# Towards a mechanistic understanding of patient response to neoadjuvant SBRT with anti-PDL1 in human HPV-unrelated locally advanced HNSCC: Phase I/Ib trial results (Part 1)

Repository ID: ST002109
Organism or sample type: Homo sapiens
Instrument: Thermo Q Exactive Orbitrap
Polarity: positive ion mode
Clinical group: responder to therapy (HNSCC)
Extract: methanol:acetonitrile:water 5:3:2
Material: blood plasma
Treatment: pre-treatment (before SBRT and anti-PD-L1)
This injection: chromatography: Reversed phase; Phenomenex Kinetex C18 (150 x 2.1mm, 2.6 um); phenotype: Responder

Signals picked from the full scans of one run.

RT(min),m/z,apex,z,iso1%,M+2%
4.75,182.118,2.9e4,-,-,-
4.75,352.016,2.8e4,-,-,-
4.77,196.154,4.7e4,-,-,-
4.77,190.107,2.8e4,-,-,-
4.78,295.931,3.8e4,-,-,-
4.79,128.082,2.9e4,-,-,-
4.79,139.039,2.2e4,-,-,-
4.80,159.102,2.8e4,-,-,-
4.80,129.091,2.7e4,-,-,-
4.83,156.077,2.7e4,-,-,-
4.83,224.128,2.9e4,-,-,-
4.83,111.064,2.6e4,-,-,-
4.83,200.201,2.6e4,-,-,-
4.84,482.154,3.5e4,-,-,-
4.84,269.247,3.2e4,-,-,-
4.84,198.112,2.8e4,-,-,-
4.84,242.982,2.8e4,-,-,-
4.84,118.065,2.7e4,-,-,-
4.84,388.046,2.5e4,-,-,-
4.86,117.960,2.6e4,-,-,-
4.87,146.030,2.7e4,-,-,-
4.87,227.164,2.4e4,-,-,-
4.87,332.206,3.1e4,-,-,-
4.87,165.983,2.6e4,-,-,-
4.87,125.024,2.6e4,-,-,-
4.88,406.138,3.5e4,-,-,-
4.88,103.087,3.0e4,-,-,-
4.88,183.989,2.3e4,-,-,-
4.88,168.016,2.3e4,-,-,-
4.88,297.243,3.5e4,-,-,-
4.88,179.107,3.2e4,-,-,-
4.88,359.028,3.1e4,-,-,-
4.88,126.046,2.9e4,-,-,-
4.88,352.016,2.8e4,-,-,-
4.88,357.066,2.8e4,-,-,-
4.88,94.546,2.6e4,-,-,-
4.88,216.018,2.5e4,-,-,-
4.90,85.048,2.7e4,-,-,-
4.92,224.128,3.2e4,-,-,-
4.92,429.089,2.9e4,-,-,-
4.92,242.982,2.7e4,-,-,-
4.92,521.117,2.5e4,-,-,-
4.92,163.112,2.3e4,-,-,-
4.93,146.030,2.7e4,-,-,-
4.94,197.117,2.7e4,-,-,-
4.95,127.075,8.4e4,-,-,-
4.95,88.113,3.2e4,-,-,-
4.95,165.055,2.7e4,-,-,-
4.95,83.038,2.6e4,-,-,-
4.95,111.064,2.5e4,-,-,-
4.96,131.061,3.0e4,-,-,-
4.96,159.102,2.5e4,-,-,-
4.99,539.145,3.1e4,-,-,-
